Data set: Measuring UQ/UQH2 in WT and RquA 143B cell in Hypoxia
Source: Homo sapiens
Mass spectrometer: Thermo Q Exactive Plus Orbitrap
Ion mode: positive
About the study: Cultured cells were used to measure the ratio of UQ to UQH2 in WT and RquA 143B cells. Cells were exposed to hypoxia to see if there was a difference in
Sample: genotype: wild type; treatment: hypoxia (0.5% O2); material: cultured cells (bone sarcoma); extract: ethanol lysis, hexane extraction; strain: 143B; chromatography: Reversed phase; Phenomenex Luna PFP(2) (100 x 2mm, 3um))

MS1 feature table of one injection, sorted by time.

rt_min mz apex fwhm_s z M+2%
4.46 629.626 7.8e4 2 - -
4.46 970.714 6.7e4 3 - -
4.47 725.566 1.7e5 3 - -
4.47 781.281 1.1e5 1 - -
4.47 731.559 1.0e5 1 - -
4.47 973.741 8.8e4 3 - -
4.47 656.642 6.0e4 1 - -
4.47 653.657 5.1e4 1 - -
4.47 731.566 9.7e4 2 - -
4.47 686.593 7.9e4 2 - -
4.47 865.659 1.6e5 5 - -
4.47 819.594 1.6e5 2 - -
4.47 613.499 4.6e4 1 - -
4.47 801.624 1.4e5 2 - -
4.47 890.674 1.1e5 5 - -
4.47 681.494 8.8e4 1 - -
4.47 891.692 8.0e4 1 - -
4.47 750.534 6.1e4 1 - -
4.47 856.730 5.4e4 1 - -
4.47 751.557 9.2e4 4 - -
4.47 638.616 7.7e4 3 - -
4.47 957.738 7.6e4 4 - -
4.47 710.548 4.1e4 1 - -
4.48 841.645 1.8e5 1 - -
4.48 760.302 9.8e4 5 - -
4.48 666.637 9.8e4 3 - -
4.48 601.524 8.5e4 3 - -
4.48 968.714 7.1e4 2 - -
4.48 670.545 6.1e4 1 - -
4.48 600.521 4.8e4 3 - -
4.48 730.564 1.7e5 1 - -
4.48 880.703 7.1e4 2 - -
4.48 600.526 6.2e4 1 - -
4.48 686.574 1.1e5 0 - -
4.48 686.441 7.7e4 6 - -
4.48 715.529 6.8e4 2 - -
4.48 702.536 1.2e5 2 - -
4.48 619.617 6.8e4 3 - -
4.48 618.601 1.1e5 1 - -
4.48 827.655 7.2e4 1 - -
4.49 606.621 1.6e5 2 1 -
4.49 976.762 1.1e5 4 - -
4.49 738.521 1.1e5 3 - -
4.49 676.658 7.4e4 2 1 -
4.49 701.588 6.2e4 1 - -
4.49 677.506 5.4e4 2 - -
4.49 829.669 4.5e4 1 - -
4.49 830.571 1.3e5 4 1 -
4.49 669.546 1.3e5 2 - -
4.49 831.708 1.2e5 2 - -
4.49 606.632 1.7e5 1 - -
4.49 617.511 1.2e5 2 - -
4.49 725.559 1.2e5 2 - -
4.49 627.626 8.2e4 2 - -
4.49 668.661 1.4e5 3 - -
4.49 874.789 1.2e5 1 - -
4.49 866.671 1.1e5 3 1 -
4.49 750.630 8.7e4 2 - -
4.49 911.666 8.2e4 1 1 -
4.49 817.718 7.5e4 2 - -
4.49 614.481 6.9e4 1 - -
4.49 635.534 6.5e4 2 - -
4.49 606.542 6.2e4 1 - -
4.49 671.544 4.2e4 1 - -
4.49 649.534 1.8e5 2 1 15
4.49 634.532 9.0e4 3 - -
4.49 731.557 8.1e4 2 - -
4.50 723.600 9.7e4 2 - -
4.50 683.524 5.6e4 2 - -
4.50 732.285 5.5e4 2 - -
4.50 662.646 3.8e4 1 - -
4.50 863.671 1.7e5 3 - -
4.50 839.621 1.3e5 1 - -
4.50 856.587 9.1e4 3 - -
4.50 630.388 8.9e4 2 - -
4.50 827.672 7.0e4 1 - -
4.50 635.411 6.7e4 1 - -
4.50 750.537 6.5e4 1 - -
4.50 666.486 6.2e4 1 - -
4.50 827.588 5.6e4 2 - -
4.50 973.743 5.0e4 1 - -
4.50 636.632 4.6e4 2 - -
4.50 737.557 1.4e5 2 - -
4.50 666.572 1.0e5 1 - -
4.50 715.542 8.2e4 2 - -
4.50 911.653 7.7e4 2 - -
4.50 898.756 7.5e4 2 - -
4.50 641.645 6.5e4 1 - -
4.50 897.733 5.7e4 3 - -
4.50 732.828 5.3e4 3 - -
4.50 609.592 3.8e4 1 - -
4.50 709.537 1.2e5 6 - -
4.50 711.546 8.1e4 4 - -
4.50 891.695 7.7e4 1 - -
4.50 701.574 6.4e4 2 - -
4.50 640.497 6.2e4 3 - -
4.50 965.861 4.9e4 1 - -
4.50 653.441 1.4e5 2 - -
4.50 727.578 8.1e4 4 - -
4.50 916.688 3.9e4 1 - -
4.50 646.616 1.6e5 5 - -
4.50 841.653 8.3e4 2 - -
4.50 664.625 7.7e4 3 - -
4.50 614.462 6.0e4 1 - -
4.50 857.625 5.8e4 1 - -
4.50 647.509 5.5e4 1 - -
4.50 921.751 5.4e4 2 - -
4.50 694.457 4.6e4 1 - -
4.50 609.504 3.8e4 3 - -
4.51 687.616 1.6e5 2 - -
4.51 689.624 1.2e5 2 - -
4.51 657.586 4.7e4 1 - -
4.51 644.498 1.1e5 2 1 -
4.51 608.582 9.2e4 0 - -
4.51 697.581 8.6e4 1 - -
4.51 801.628 8.4e4 1 - -
4.51 686.183 4.6e4 2 - -
4.51 605.383 4.6e4 1 - -
4.51 918.712 4.1e4 1 - -
4.51 819.615 1.5e5 3 - -
4.51 699.553 1.4e5 2 - -
4.51 613.457 1.3e5 1 - -
4.51 700.567 1.2e5 1 - -
4.51 697.573 9.2e4 2 1 -
4.51 669.655 5.4e4 3 - -
4.51 899.757 4.3e4 2 - -
4.51 741.460 4.1e4 1 - -
4.51 831.715 4.0e4 1 - -
4.51 646.520 3.8e4 1 - -
4.51 690.639 1.4e5 1 1 -
4.51 666.501 1.2e5 1 - -
4.51 619.526 8.4e4 2 - -
4.51 641.473 6.4e4 1 - -
4.51 654.466 6.4e4 1 - -
4.51 649.446 5.3e4 2 - -
4.51 957.737 5.0e4 1 - -
4.51 654.577 5.0e4 1 - -
4.51 919.723 4.6e4 2 - -
4.51 650.447 4.2e4 1 - -
4.52 618.623 1.5e5 2 - -
4.52 673.503 1.2e5 1 - -
4.52 666.634 9.6e4 1 1 -
4.52 670.624 1.4e5 2 1 -
4.52 655.471 8.2e4 2 - -
4.52 751.545 6.3e4 1 - -
4.52 647.624 5.9e4 2 - -
4.52 678.479 5.4e4 1 - -
4.52 629.621 1.0e5 3 - -
4.52 604.524 7.0e4 3 - -
4.52 679.550 4.6e4 1 - -
4.52 638.630 8.9e4 8 - -
4.52 896.736 3.7e4 3 - -
4.53 674.605 3.9e4 2 - -
4.53 933.516 7.4e4 2 - -
4.53 696.468 6.1e4 3 - -
4.53 928.558 5.3e4 2 1 37
4.54 678.464 5.4e4 2 - -
4.54 934.503 4.0e4 2 - -
4.54 623.387 5.0e4 2 - -
4.54 620.607 6.1e4 3 - -
4.54 621.408 4.5e4 2 - -
4.55 641.553 4.9e4 2 1 -
4.55 640.641 1.7e5 1 - -
4.55 618.589 1.6e5 2 - -
4.55 627.608 1.2e5 1 - -
4.55 608.577 1.1e5 7 - -
4.55 629.619 1.0e5 4 - -
4.55 602.609 1.0e5 4 - -
4.55 764.654 7.8e4 3 1 -
4.55 642.652 6.7e4 2 - -
4.55 619.602 6.6e4 1 - -
4.55 845.653 5.8e4 4 - -
4.55 637.535 4.8e4 2 - -
4.55 639.629 4.6e4 3 - -
4.55 612.527 4.1e4 1 - -
4.55 961.794 6.4e4 2 - -
4.55 609.591 8.5e4 3 - -
4.55 939.841 4.6e4 2 1 -
4.56 960.769 5.0e4 2 - -
4.56 669.441 1.2e5 2 1 -
4.56 662.595 9.9e4 2 - -
4.56 624.617 8.2e4 4 1 -
4.56 802.619 4.9e4 5 - -
4.57 659.654 6.3e4 4 - -
4.57 617.630 5.0e4 3 - -
4.57 819.603 6.4e4 3 - -
4.57 670.619 1.5e5 2 1 27
4.57 652.607 1.1e5 2 - -
4.57 852.679 6.4e4 2 - -
4.57 653.625 4.6e4 2 - -
4.57 871.660 3.9e4 1 - -
4.57 622.502 1.5e5 2 - -
4.57 823.647 1.1e5 4 - -
4.58 692.591 1.4e5 1 - -
4.58 823.660 1.1e5 1 - -
4.58 643.433 6.3e4 2 1 -
4.58 764.629 5.3e4 1 - -
4.58 609.515 4.5e4 2 - -
4.58 800.700 4.4e4 2 1 -
4.58 689.618 3.9e4 3 - -
4.58 623.508 8.0e4 2 - -
4.58 798.661 1.2e5 6 - -
4.58 741.461 4.4e4 2 - -
4.59 820.683 1.7e5 1 - -
4.59 627.540 1.5e5 2 - -
4.59 615.496 1.3e5 2 1 18
4.59 658.653 1.1e5 5 - -
4.59 606.616 7.2e4 3 - -
4.59 876.665 6.8e4 3 1 -
4.59 645.576 6.0e4 1 - -
4.59 874.797 6.0e4 4 - -
4.59 631.471 5.7e4 1 - -
4.59 916.754 5.3e4 2 - -
4.59 617.643 5.2e4 1 - -
4.59 642.503 4.9e4 2 - -
4.59 798.531 4.8e4 1 1 -
4.59 921.727 4.1e4 1 - -
4.59 657.486 4.0e4 2 - -
4.59 639.639 4.0e4 3 - -
4.59 760.207 3.7e4 3 - -
4.59 686.577 8.4e4 2 1 -
4.59 642.663 6.5e4 5 - -
4.59 725.590 3.9e4 2 - -
4.59 880.738 3.8e4 3 - -
4.59 601.606 1.1e5 2 - -
4.59 877.667 4.8e4 3 - -
4.59 619.522 4.1e4 1 - -
4.59 917.749 4.0e4 1 - -
4.59 895.709 4.0e4 1 - -
4.60 800.586 5.1e4 1 - -
4.60 837.702 1.4e5 1 - -
4.60 853.664 6.5e4 3 - -
4.60 921.733 3.9e4 2 - -
4.61 679.443 1.6e5 2 - -
4.61 696.472 5.9e4 3 1 -
4.61 601.556 7.0e4 1 - -
4.61 677.568 5.9e4 2 - -
4.61 619.550 4.2e4 1 - -
4.61 924.269 1.1e5 2 - -
4.61 925.271 1.1e5 2 1 50
4.61 800.597 5.3e4 2 - -
4.61 620.602 5.0e4 2 - -
4.61 618.635 4.4e4 1 - -
4.61 722.510 7.8e4 1 - -
4.62 618.551 1.1e5 1 - -
4.62 627.629 8.4e4 3 - -
4.62 873.722 3.8e4 2 - -
4.62 644.577 8.4e4 2 1 -
4.62 689.504 6.5e4 2 - -
4.62 740.550 4.7e4 2 - -
4.62 650.644 1.8e5 6 - -
4.62 605.620 1.2e5 6 - -
4.62 767.574 1.2e5 1 - -
4.62 625.476 8.3e4 2 1 -
4.62 820.594 8.0e4 2 - -
4.62 826.558 7.1e4 3 - -
4.62 629.629 7.1e4 2 - -
4.62 753.546 6.8e4 11 - -
4.62 617.639 6.1e4 1 - -
4.62 849.684 4.2e4 1 - -
4.62 648.624 4.0e4 2 - -
4.62 805.587 3.8e4 3 - -
4.62 833.582 9.2e4 2 - -
4.62 788.903 8.9e4 30 1 19
4.62 602.600 7.6e4 3 - -
4.62 606.610 7.0e4 1 - -
4.62 603.520 4.6e4 1 - -
4.62 647.622 4.5e4 1 - -
4.63 724.508 1.3e5 4 1 -
4.63 676.607 8.4e4 2 - -
4.63 872.729 6.8e4 2 - -
4.63 629.548 6.0e4 1 - -
4.63 974.756 5.1e4 7 - -
4.63 826.579 3.8e4 2 - -
4.63 800.611 6.9e4 1 - -
4.63 664.022 4.5e4 1 - -
4.64 837.579 1.3e5 3 - -
4.64 642.652 5.2e4 4 - -
4.64 730.552 4.4e4 2 - -
4.64 846.638 3.9e4 1 - -
4.64 702.621 4.5e4 2 - -
4.64 804.585 5.6e4 1 - -
4.64 740.560 4.9e4 1 - -
4.64 649.536 3.8e4 2 - -
4.64 841.725 6.8e4 3 - -
4.64 797.591 1.7e5 5 - -
4.64 688.442 1.5e5 3 - -
4.64 767.568 1.2e5 2 - -
4.64 862.722 1.0e5 3 - -
4.64 808.411 7.4e4 3 - -
4.64 799.645 6.3e4 3 - -
4.64 976.772 5.6e4 9 - -
4.64 633.415 5.4e4 2 - -
4.64 629.537 4.1e4 1 - -
4.65 840.743 1.2e5 4 - -
4.65 680.237 9.3e4 3 - -
4.65 627.617 6.5e4 2 - -
4.65 777.555 4.9e4 4 - -
4.65 721.500 1.2e5 1 - -
4.65 663.088 1.2e5 2 1 -
4.65 789.906 5.9e4 7 - -
4.65 723.520 1.1e5 2 - -
4.65 733.446 1.1e5 1 2 -
4.65 862.709 1.0e5 2 - -
4.65 776.563 9.6e4 3 - -
4.65 663.956 6.3e4 1 - -
4.65 670.411 4.5e4 2 - -
4.65 681.725 4.3e4 2 - -
4.65 691.914 4.0e4 2 - -
4.65 806.407 1.1e5 3 - -
4.65 648.434 6.5e4 3 - -
4.65 662.957 5.4e4 2 - -
4.65 691.421 4.3e4 1 - -
4.65 765.549 1.4e5 2 - -
4.65 825.657 4.9e4 4 - -
4.65 606.622 4.0e4 1 - -
4.65 613.714 3.7e4 1 - -
4.66 732.937 1.6e5 2 1 -
4.66 839.712 8.2e4 4 - -
4.66 684.493 5.1e4 3 - -
4.66 618.620 1.1e5 5 - -
4.66 893.707 7.0e4 7 - -
4.66 892.698 6.7e4 3 - -
4.66 647.427 4.5e4 2 - -
4.66 807.409 8.7e4 3 - -
4.66 791.619 7.5e4 3 - -
4.66 818.598 6.1e4 1 - -
4.66 602.594 8.7e4 1 - -
4.66 678.675 3.8e4 1 - -
4.66 617.634 4.4e4 3 - -
4.67 853.672 1.1e5 5 - -
4.67 775.590 8.8e4 1 - -
4.67 638.634 7.4e4 1 - -
4.67 644.631 4.2e4 1 - -
4.68 833.583 1.1e5 2 - -
4.68 826.574 5.2e4 1 - -
4.68 777.569 5.1e4 2 - -
4.68 761.207 6.6e4 1 1 35
4.68 623.385 6.5e4 2 1 -
4.68 679.449 5.1e4 2 - -
4.69 647.458 3.9e4 1 - -
4.69 760.215 8.1e4 2 - -
4.69 638.624 6.0e4 1 1 -
4.69 624.601 4.4e4 1 - -
4.69 637.540 5.7e4 3 - -
4.69 658.590 5.1e4 1 - -
4.69 891.705 4.2e4 2 - -
4.69 801.603 3.8e4 1 - -
4.70 821.637 1.8e5 4 - -
4.70 690.628 7.8e4 2 1 -
4.70 861.705 7.4e4 2 - -
4.70 740.559 6.6e4 3 - -
4.70 633.495 6.3e4 1 - -
4.70 606.616 6.2e4 4 - -
4.70 605.514 5.2e4 2 - -
4.70 895.717 4.6e4 2 - -
4.70 920.744 4.3e4 10 - -
4.70 817.736 5.4e4 1 - -
4.70 844.622 3.9e4 4 - -
4.70 832.669 3.8e4 2 - -
4.70 695.589 5.5e4 1 1 -
4.70 839.703 5.8e4 1 - -
4.71 827.718 8.7e4 1 - -
4.71 861.692 7.2e4 4 - -
4.71 637.550 7.5e4 1 - -
4.71 730.550 7.4e4 3 - -
4.71 827.732 7.0e4 3 - -
4.71 723.499 4.4e4 1 - -
4.71 767.573 1.5e5 4 - -
4.71 765.536 8.7e4 2 - -
4.71 678.548 7.3e4 2 - -
4.71 644.604 7.0e4 1 - -
4.71 819.593 6.6e4 7 - -
4.71 865.666 5.8e4 6 - -
4.71 725.546 5.1e4 3 - -
4.71 741.556 3.9e4 2 - -
4.72 824.664 1.7e5 3 - -
4.72 690.530 1.5e5 3 - -
4.72 677.554 1.5e5 3 - -
4.72 749.614 1.5e5 4 - -
4.72 684.569 1.3e5 3 1 -
4.72 654.619 1.2e5 2 - -
4.72 694.614 1.1e5 3 1 -
4.72 764.618 1.1e5 3 - -
4.72 638.566 9.3e4 2 1 -
4.72 729.529 7.9e4 8 - -
4.72 693.551 7.7e4 5 - -
4.72 807.582 7.0e4 3 - -
4.72 659.497 6.9e4 2 1 -
4.72 760.470 5.4e4 3 - -
4.72 817.715 5.3e4 2 - -
4.72 634.487 4.8e4 2 - -
4.72 856.584 4.7e4 5 - -
4.72 607.473 4.2e4 2 - -
4.72 657.586 4.1e4 1 - -
4.72 672.623 1.5e5 5 1 -
4.72 716.549 1.4e5 5 - -
4.72 804.583 1.2e5 6 1 -
4.72 832.587 9.5e4 3 - -
4.72 840.639 4.4e4 1 - -
